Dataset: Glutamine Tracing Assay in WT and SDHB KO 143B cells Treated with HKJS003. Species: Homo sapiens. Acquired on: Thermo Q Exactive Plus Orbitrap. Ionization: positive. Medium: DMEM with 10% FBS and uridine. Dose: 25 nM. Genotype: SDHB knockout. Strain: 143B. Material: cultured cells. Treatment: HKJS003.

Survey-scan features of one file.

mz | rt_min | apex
172.170 | 6.59 | 5.0e4
212.033 | 6.59 | 4.8e4
209.154 | 6.59 | 4.7e4
152.057 | 6.62 | 2.6e5
428.276 | 6.62 | 9.1e4
131.156 | 6.62 | 4.8e4
400.244 | 6.62 | 4.6e4
223.132 | 6.62 | 4.4e4
160.133 | 6.62 | 4.1e4
319.055 | 6.62 | 4.0e4
101.060 | 6.62 | 3.6e4
174.113 | 6.62 | 3.2e4
119.075 | 6.64 | 3.2e5
322.055 | 6.64 | 2.6e5
284.099 | 6.64 | 2.5e5
71.063 | 6.64 | 2.2e5
145.097 | 6.64 | 6.6e4
142.086 | 6.64 | 6.4e4
147.078 | 6.64 | 5.2e4
130.154 | 6.64 | 4.9e4
151.035 | 6.64 | 4.3e4
168.123 | 6.64 | 4.0e4
400.887 | 6.64 | 2.9e4
213.160 | 6.67 | 5.4e4
74.100 | 6.69 | 1.2e5
200.027 | 6.69 | 9.1e4
120.102 | 6.69 | 6.9e4
141.102 | 6.69 | 5.5e4
223.169 | 6.69 | 3.7e4
160.035 | 6.71 | 4.3e5
73.076 | 6.71 | 1.7e5
156.102 | 6.74 | 3.3e5
122.089 | 6.74 | 2.7e5
122.089 | 6.74 | 2.6e5
116.062 | 6.74 | 2.1e5
116.079 | 6.74 | 2.0e5
166.049 | 6.74 | 1.5e5
172.097 | 6.74 | 8.1e4
121.095 | 6.74 | 7.9e4
146.154 | 6.74 | 7.1e4
311.023 | 6.74 | 6.6e4
154.027 | 6.74 | 6.2e4
84.064 | 6.74 | 4.7e4
208.133 | 6.74 | 4.1e4
182.072 | 6.76 | 1.5e5
327.159 | 6.76 | 1.4e5
333.172 | 6.76 | 4.5e4
163.111 | 6.79 | 3.0e5
129.139 | 6.79 | 1.8e5
124.089 | 6.79 | 1.6e5
182.092 | 6.79 | 1.6e5
192.074 | 6.79 | 1.3e5
126.103 | 6.79 | 1.2e5
363.090 | 6.79 | 1.1e5
126.092 | 6.79 | 8.1e4
570.458 | 6.79 | 7.4e4
107.049 | 6.79 | 6.3e4
101.116 | 6.79 | 5.9e4
161.032 | 6.79 | 5.8e4
245.150 | 6.79 | 5.4e4
368.107 | 6.79 | 4.3e4
97.108 | 6.79 | 3.9e4
138.053 | 6.81 | 4.4e5
143.069 | 6.81 | 1.8e5
125.108 | 6.81 | 1.1e5
160.107 | 6.81 | 9.6e4
320.054 | 6.81 | 7.4e4
115.050 | 6.81 | 5.9e4
566.146 | 6.81 | 5.0e4
227.164 | 6.81 | 4.0e4
133.099 | 6.83 | 2.8e5
144.066 | 6.83 | 1.7e5
116.058 | 6.83 | 1.6e5
105.045 | 6.83 | 1.2e5
160.097 | 6.83 | 1.1e5
332.175 | 6.83 | 8.9e4
103.055 | 6.83 | 8.9e4
171.090 | 6.83 | 7.8e4
445.165 | 6.83 | 7.6e4
191.130 | 6.83 | 7.5e4
124.041 | 6.83 | 7.3e4
267.072 | 6.83 | 7.3e4
96.069 | 6.83 | 6.3e4
195.138 | 6.83 | 5.6e4
130.123 | 6.83 | 5.0e4
161.105 | 6.83 | 4.4e4
158.092 | 6.86 | 4.4e5
211.105 | 6.86 | 4.2e5
223.108 | 6.86 | 2.0e5
225.131 | 6.86 | 2.0e5
260.197 | 6.86 | 1.2e5
137.060 | 6.86 | 1.1e5
142.948 | 6.86 | 9.0e4
261.121 | 6.86 | 8.4e4
213.112 | 6.86 | 7.1e4
109.102 | 6.86 | 6.6e4
300.202 | 6.86 | 5.6e4
167.093 | 6.86 | 5.2e4
118.066 | 6.88 | 4.5e5
157.134 | 6.88 | 2.9e5
